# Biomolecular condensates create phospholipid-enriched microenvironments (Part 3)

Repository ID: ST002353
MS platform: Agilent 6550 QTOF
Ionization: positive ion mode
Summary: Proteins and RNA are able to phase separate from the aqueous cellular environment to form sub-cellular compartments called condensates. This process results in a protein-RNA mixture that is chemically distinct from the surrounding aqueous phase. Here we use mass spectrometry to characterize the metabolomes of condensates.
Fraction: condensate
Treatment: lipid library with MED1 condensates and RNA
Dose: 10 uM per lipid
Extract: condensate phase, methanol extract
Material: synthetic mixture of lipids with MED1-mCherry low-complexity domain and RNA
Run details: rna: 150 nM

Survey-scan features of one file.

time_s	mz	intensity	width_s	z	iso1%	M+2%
8	176.093	1.1e3	8	-	-	-
9	453.396	1.7e3	8	-	-	-
10	385.306	1.8e3	6	-	-	-
10	413.416	1.4e3	20	-	-	-
10	342.232	1.3e3	10	-	-	-
11	453.429	1.8e3	6	-	-	-
11	113.096	1.5e3	28	-	-	-
12	372.346	1.8e3	10	-	-	-
12	301.214	1.5e3	13	-	-	-
12	298.205	1.2e3	7	-	-	-
12	226.188	1.1e3	6	-	-	-
13	467.445	1.6e3	17	-	-	-
13	253.252	1.5e3	10	-	-	-
13	439.352	1.3e3	11	-	-	-
13	280.161	1.1e3	8	-	-	-
14	193.159	1.3e3	9	-	-	-
15	399.326	2.1e3	13	-	-	-
15	396.388	1.6e3	25	-	-	-
15	538.553	1.1e3	8	-	-	-
15	399.399	9.5e2	14	-	-	-
16	411.384	2.0e3	28	-	-	-
16	453.402	1.9e3	4	-	-	-
16	155.070	1.7e3	20	-	-	-
16	100.076	1.5e3	11	-	-	-
16	374.253	1.4e3	7	-	-	-
16	423.346	1.3e3	6	-	-	-
16	523.478	1.2e3	14	-	-	-
16	497.437	1.1e3	9	-	-	-
16	177.128	9.9e2	6	-	-	-
17	358.223	1.6e3	7	-	-	-
17	512.427	1.6e3	19	-	-	-
17	202.109	1.1e3	6	-	-	-
18	372.343	1.7e3	17	-	-	-
18	190.144	1.7e3	12	-	-	-
18	97.101	1.3e3	14	-	-	-
18	346.224	1.2e3	13	-	-	-
18	231.176	1.0e3	10	-	-	-
19	402.285	1.4e3	12	-	-	-
19	416.299	1.3e3	16	-	-	-
19	554.477	1.2e3	7	-	-	-
19	335.294	1.1e3	20	-	-	-
19	457.368	1.1e3	6	-	-	-
20	290.196	1.3e3	12	-	-	-
21	200.134	1.7e3	11	-	-	-
21	240.202	1.4e3	9	-	-	-
21	331.268	1.3e3	18	-	-	-
21	294.207	1.1e3	13	-	-	-
22	427.357	1.6e3	7	-	-	-
22	398.293	1.3e3	12	-	-	-
22	493.460	1.2e3	8	-	-	-
22	142.094	1.2e3	8	-	-	-
22	335.221	1.1e3	26	-	-	-
22	161.133	9.2e2	7	-	-	-
23	453.366	1.3e3	16	-	-	-
24	209.189	1.4e3	18	-	-	-
24	116.107	1.3e3	20	-	-	-
24	374.253	1.2e3	7	-	-	-
24	239.236	1.1e3	5	-	-	-
24	329.322	8.7e2	12	-	-	-
25	124.076	2.9e3	10	-	-	-
25	344.207	2.0e3	11	-	-	-
25	299.193	1.3e3	15	-	-	-
25	540.462	1.3e3	8	-	-	-
25	357.352	1.3e3	9	-	-	-
25	413.301	1.2e3	11	-	-	-
25	282.249	1.2e3	13	-	-	-
25	412.307	1.1e3	12	-	-	-
26	313.209	1.7e3	15	-	-	-
26	441.368	1.2e3	11	-	-	-
27	332.279	2.3e3	28	-	-	-
27	383.288	1.7e3	25	-	-	-
27	327.226	1.4e3	5	-	-	-
27	443.390	1.3e3	6	-	-	-
27	141.055	1.2e3	9	-	-	-
27	331.265	1.2e3	10	-	-	-
27	184.140	1.1e3	8	-	-	-
27	568.524	1.0e3	9	-	-	-
27	301.290	9.1e2	5	-	-	-
27	514.444	8.5e2	8	-	-	-
28	180.102	4.2e3	31	-	-	-
28	453.398	2.4e3	11	-	-	-
28	482.421	2.1e3	19	-	-	-
28	147.117	1.3e3	13	-	-	-
28	469.402	1.2e3	15	-	-	-
28	159.103	1.2e3	14	-	-	-
28	254.219	1.0e3	9	-	-	-
29	141.127	1.4e3	25	-	-	-
29	374.324	1.3e3	16	-	-	-
29	425.334	1.2e3	13	-	-	-
29	182.125	1.1e3	12	-	-	-
30	124.080	2.9e3	20	-	-	-
30	399.330	2.0e3	13	-	-	-
30	206.153	1.9e3	11	-	-	-
30	455.387	1.7e3	6	-	-	-
30	414.391	1.6e3	26	-	-	-
30	510.521	1.5e3	7	-	-	-
30	307.227	1.4e3	12	-	-	-
30	419.314	1.4e3	14	-	-	-
30	455.427	1.1e3	5	-	-	-
31	223.132	1.7e3	6	-	-	-
31	472.399	1.3e3	10	-	-	-
31	458.346	1.3e3	14	-	-	-
31	282.214	1.1e3	12	-	-	-
32	321.242	1.3e3	17	-	-	-
37	171.138	3.4e4	43	-	-	-
37	203.106	3.0e4	41	-	-	-
37	433.103	2.9e4	4	-	-	-
37	149.060	2.8e4	10	-	-	-
37	235.169	2.2e4	5	-	-	-
38	641.108	2.9e4	15	-	-	-
38	952.172	2.8e4	4	-	-	-
39	202.106	2.6e4	7	-	-	-
40	308.188	2.4e4	5	-	-	-
40	299.223	2.4e4	8	-	-	-
40	872.185	2.3e4	6	-	-	-
40	271.226	2.2e4	7	-	-	-
41	354.286	2.6e4	43	-	-	-
42	253.264	3.1e4	15	-	-	-
43	338.233	2.5e4	13	-	-	-
48	224.165	3.2e4	42	-	-	-
49	199.169	3.0e4	44	-	-	-
50	236.165	3.4e4	42	-	-	-
50	322.295	2.5e4	20	-	-	-
51	280.191	3.0e4	41	-	-	-
51	222.121	2.4e4	27	-	-	-
52	196.170	3.7e4	39	-	-	-
52	227.164	3.7e4	42	-	-	-
52	239.163	3.4e4	19	-	-	-
52	209.189	3.3e4	42	-	-	-
52	195.138	3.2e4	42	-	-	-
52	370.259	3.1e4	42	-	-	-
52	285.242	3.0e4	42	-	-	-
53	342.228	3.0e4	42	-	-	-
54	257.211	2.3e4	27	-	-	-
56	706.453	2.4e4	17	-	-	-
57	249.185	2.8e4	24	-	-	-
58	934.640	3.4e4	17	1	58	-
58	372.239	3.0e4	21	-	-	-
58	416.215	2.8e4	23	-	-	-
59	440.268	2.7e4	8	-	-	-
59	275.257	1.9e4	11	-	-	-
60	444.299	3.0e4	9	-	-	-
60	347.319	2.2e4	7	-	-	-
60	394.353	1.8e4	4	-	-	-
61	466.410	3.0e4	10	-	-	-
61	391.343	2.3e4	7	-	-	-
61	259.157	1.7e4	12	-	-	-
62	313.237	3.1e4	42	-	-	-
62	438.379	2.9e4	12	-	-	-
62	480.427	2.2e4	7	-	-	-
62	353.305	2.1e4	22	-	-	-
63	553.275	2.1e4	10	-	-	-
63	355.231	1.8e4	10	-	-	-
63	185.153	1.5e4	9	-	-	-
64	524.452	3.8e4	10	-	-	-
64	285.207	3.2e4	42	-	-	-
64	271.191	3.2e4	42	-	-	-
64	576.378	3.1e4	10	-	-	-
64	325.273	3.1e4	27	-	-	-
64	236.128	2.7e4	22	-	-	-
64	341.269	2.5e4	24	-	-	-
64	355.285	2.3e4	25	-	-	-
64	339.289	2.2e4	21	-	-	-
64	308.188	2.0e4	15	-	-	-
64	286.239	2.0e4	19	-	-	-
64	328.286	1.8e4	11	-	-	-
64	328.212	1.8e4	11	-	-	-
64	344.281	1.8e4	17	-	-	-
64	374.291	1.6e4	9	-	-	-
64	309.205	1.6e4	8	-	-	-
65	482.406	3.5e4	11	-	-	-
65	299.223	3.2e4	26	-	-	-
65	299.258	3.0e4	42	-	-	-
65	243.159	2.6e4	27	-	-	-
65	323.185	2.5e4	42	-	-	-
65	429.319	2.3e4	9	-	-	-
65	284.295	2.1e4	14	-	-	-
65	230.175	2.1e4	20	-	-	-
65	300.255	1.8e4	12	-	-	-
65	363.362	1.7e4	9	-	-	-
65	244.191	1.7e4	9	-	-	-
65	215.128	1.7e4	15	-	-	-
65	775.593	1.7e4	11	-	-	-
65	316.251	1.7e4	12	-	-	-
65	272.223	1.6e4	6	-	-	-
65	287.187	1.6e4	6	-	-	-
65	383.351	1.5e4	7	-	-	-
65	232.155	1.4e4	6	-	-	-
66	554.463	3.8e4	9	-	-	-
66	568.478	3.8e4	9	-	-	-
66	312.188	3.7e4	15	-	-	-
66	620.404	3.4e4	8	-	-	-
66	276.195	3.4e4	24	-	-	-
66	327.254	2.8e4	26	-	-	-
66	267.196	2.7e4	26	-	-	-
66	341.305	2.6e4	26	-	-	-
66	327.289	2.6e4	26	-	-	-
66	161.096	2.1e4	17	-	-	-
66	330.265	2.1e4	23	-	-	-
66	267.229	1.9e4	11	-	-	-
66	325.310	1.8e4	15	-	-	-
66	267.160	1.8e4	16	-	-	-
66	289.250	1.7e4	9	-	-	-
66	254.140	1.7e4	7	-	-	-
66	258.207	1.7e4	6	-	-	-
66	501.376	1.7e4	5	-	-	-
66	329.271	1.6e4	8	-	-	-
66	356.318	1.6e4	7	-	-	-
66	281.210	1.5e4	9	-	-	-
66	332.243	1.5e4	6	-	-	-
66	357.302	1.5e4	6	-	-	-
66	279.231	1.5e4	7	-	-	-
67	313.273	3.3e4	42	-	-	-
67	283.263	3.0e4	42	-	-	-
67	239.162	2.9e4	11	-	-	-
67	473.345	2.7e4	8	-	-	-
67	317.056	2.6e4	21	-	-	-
67	314.271	2.1e4	24	-	-	-
67	167.107	2.0e4	15	-	-	-
67	322.317	1.8e4	15	-	-	-
67	111.044	1.7e4	9	-	-	-
67	253.215	1.7e4	10	-	-	-
67	265.181	1.7e4	12	-	-	-
67	281.247	1.6e4	7	-	-	-
67	343.287	1.5e4	8	-	-	-
67	265.215	1.5e4	6	-	-	-
68	254.175	3.7e4	41	-	-	-
68	526.432	3.5e4	9	-	-	-
68	297.279	3.4e4	42	-	-	-
68	257.176	3.2e4	42	-	-	-
68	149.060	2.7e4	26	-	-	-
68	181.122	2.2e4	25	-	-	-
68	349.346	2.1e4	19	-	-	-
68	199.134	2.1e4	19	-	-	-
68	278.181	2.1e4	17	-	-	-
68	251.199	2.0e4	18	-	-	-
68	265.252	1.8e4	16	-	-	-
68	256.263	1.7e4	10	-	-	-
68	369.336	1.7e4	10	-	-	-
68	225.184	1.7e4	7	-	-	-
68	197.117	1.6e4	9	-	-	-
68	239.199	1.6e4	5	-	-	-
68	273.175	1.4e4	5	-	-	-
69	213.149	3.3e4	42	-	-	-
69	612.505	3.0e4	5	-	-	-
69	271.226	2.6e4	26	-	-	-
69	309.171	2.2e4	19	-	-	-
69	355.320	2.0e4	22	-	-	-
69	163.075	1.8e4	14	-	-	-
69	301.239	1.8e4	19	-	-	-
69	287.227	1.7e4	7	-	-	-
69	352.231	1.6e4	4	-	-	-
70	598.489	3.6e4	6	-	-	-
70	570.457	3.2e4	5	-	-	-
70	517.370	2.3e4	6	-	-	-
71	518.340	2.5e4	11	-	-	-
71	431.235	2.2e4	5	-	-	-
73	308.280	1.7e4	17	-	-	-
74	381.986	2.8e4	6	-	-	-
74	322.133	2.1e4	4	-	-	-
74	322.295	1.9e4	17	-	-	-
74	211.133	1.9e4	18	-	-	-
74	305.271	1.8e4	16	-	-	-
77	901.345	3.8e4	5	-	-	-
78	683.313	1.7e4	6	-	-	-
78	711.345	1.6e4	7	1	33	-
79	1337.077	1.4e4	5	-	-	-
79	30.553	1.0e4	4	-	-	-
79	922.010	8.3e3	6	-	-	-
79	229.179	5.1e3	4	-	-	-
80	1342.925	2.9e4	5	1	101	53
80	902.897	2.6e4	6	-	-	-
80	695.443	2.6e4	6	1	48	29
80	655.283	2.0e4	6	1	31	-
80	623.386	1.9e4	5	1	47	-
80	31.557	1.4e4	4	-	-	-
80	31.497	1.4e4	4	-	-	-
80	1325.898	1.1e4	4	1	96	-
80	708.512	1.1e4	5	-	-	-
80	712.471	1.0e4	5	-	-	-
80	31.616	1.0e4	4	-	-	-
80	652.551	7.5e3	4	-	-	-
80	360.274	5.3e3	5	-	-	-
81	943.421	2.8e4	8	1	61	23
81	547.460	2.2e4	5	1	44	-
81	647.458	2.0e4	7	1	48	-
81	219.174	2.0e4	8	-	-	-
81	586.439	1.9e4	6	1	41	-
81	627.250	1.8e4	5	-	-	-
81	1220.543	1.4e4	4	2	150	-
81	607.391	1.4e4	5	1	43	-
81	575.489	1.3e4	4	-	-	-
81	221.152	9.3e3	5	-	-	-
81	548.503	9.2e3	6	-	-	-
81	758.029	8.7e3	4	-	-	-
81	685.435	7.4e3	5	-	-	-
81	907.348	6.9e3	5	-	-	-
81	611.365	6.9e3	4	-	-	-
81	424.365	6.4e3	4	-	-	-
82	708.562	2.7e4	4	1	45	-
82	419.316	1.8e4	5	-	-	-
82	488.336	1.8e4	5	-	-	-
82	583.388	1.2e4	4	-	-	-
82	599.219	9.1e3	4	-	-	-
82	695.360	7.7e3	4	-	-	-
82	679.448	7.4e3	5	-	-	-
82	582.508	7.0e3	4	-	-	-
82	570.457	6.5e3	4	-	-	-
83	457.284	2.8e4	6	-	-	-
83	406.201	2.4e4	3	-	-	-
83	468.391	1.2e4	7	-	-	-
83	381.335	1.1e4	5	-	-	-
83	123.080	9.5e3	4	-	-	-
83	342.301	9.5e3	6	-	-	-
85	409.282	3.5e4	11	-	-	-
86	767.508	3.2e4	4	-	-	-
87	173.133	3.8e4	7	-	-	-
87	254.212	3.6e4	10	-	-	-
87	407.302	2.8e4	9	-	-	-
88	214.181	3.5e4	8	-	-	-
88	444.379	2.8e4	8	-	-	-
88	408.308	2.8e4	10	-	-	-
88	193.159	2.5e4	8	-	-	-
88	673.661	2.4e4	7	-	-	-
88	668.350	2.2e4	8	-	-	-
91	927.427	1.8e4	9	-	-	-
92	445.389	3.5e4	4	-	-	-
92	256.264	3.5e4	4	-	-	-
92	324.291	2.3e4	4	-	-	-
92	366.301	2.2e4	11	-	-	-
92	227.129	1.9e4	7	-	-	-
92	242.213	1.9e4	4	-	-	-
92	332.283	1.8e4	6	-	-	-
93	354.230	3.3e4	7	-	-	-
93	271.155	2.7e4	9	-	-	-
93	274.165	2.3e4	9	-	-	-
93	887.375	1.7e4	22	-	-	-
93	399.310	1.5e4	5	-	-	-
93	665.460	1.3e4	6	-	-	-
93	378.331	2.9e4	6	-	-	-
93	300.286	2.1e4	6	-	-	-
94	504.423	2.7e4	4	-	-	-
95	360.307	3.2e4	4	-	-	-
95	381.337	2.2e4	6	-	-	-
95	442.324	2.1e4	4	-	-	-
95	292.223	2.0e4	7	-	-	-
95	132.061	1.6e4	5	-	-	-
95	354.281	1.5e4	7	-	-	-
95	291.257	1.4e4	6	-	-	-
95	320.252	1.3e4	4	-	-	-
95	930.191	1.1e4	4	-	-	-
95	251.195	1.1e4	5	-	-	-
95	595.420	9.1e3	4	-	-	-
96	373.125	3.5e4	5	-	-	-
96	225.145	2.9e4	5	-	-	-
96	312.252	2.8e4	9	-	-	-
96	175.147	2.7e4	9	-	-	-
96	444.375	2.6e4	6	-	-	-
96	109.101	2.3e4	12	-	-	-
96	391.281	2.0e4	6	-	-	-
96	290.160	1.8e4	8	-	-	-
96	336.200	1.7e4	6	-	-	-
96	396.258	1.6e4	4	-	-	-
96	538.428	1.6e4	4	-	-	-
96	268.224	1.3e4	9	-	-	-
96	355.280	1.3e4	5	-	-	-
96	307.296	1.2e4	5	-	-	-
96	199.166	1.2e4	5	-	-	-
96	253.215	1.1e4	6	-	-	-
98	238.112	3.8e4	7	-	-	-
98	314.266	3.4e4	7	-	-	-
98	254.209	3.0e4	5	-	-	-
98	250.175	2.8e4	5	-	-	-
98	95.081	2.7e4	5	-	-	-
98	254.171	2.6e4	5	-	-	-
98	386.323	2.6e4	8	-	-	-
98	272.218	2.4e4	7	-	-	-
98	269.207	2.3e4	5	-	-	-
98	97.061	2.1e4	5	-	-	-
98	443.332	2.1e4	4	-	-	-
98	309.208	2.0e4	12	-	-	-
98	252.232	1.9e4	5	-	-	-
98	227.124	1.8e4	5	-	-	-
98	283.223	1.8e4	6	-	-	-
98	239.159	1.7e4	5	-	-	-
98	629.151	1.7e4	8	-	-	-
98	254.244	1.7e4	5	-	-	-
98	244.223	1.6e4	4	-	-	-
98	286.241	1.6e4	7	-	-	-
98	267.194	1.5e4	5	-	-	-
98	236.126	1.5e4	5	-	-	-
98	313.269	1.5e4	5	-	-	-
98	355.328	1.5e4	5	-	-	-
98	335.313	1.5e4	5	-	-	-
98	370.257	1.5e4	6	-	-	-
98	267.158	1.4e4	6	-	-	-
98	257.171	1.4e4	4	-	-	-
98	167.103	1.3e4	5	-	-	-
98	318.189	1.3e4	5	-	-	-
98	325.270	1.3e4	6	-	-	-
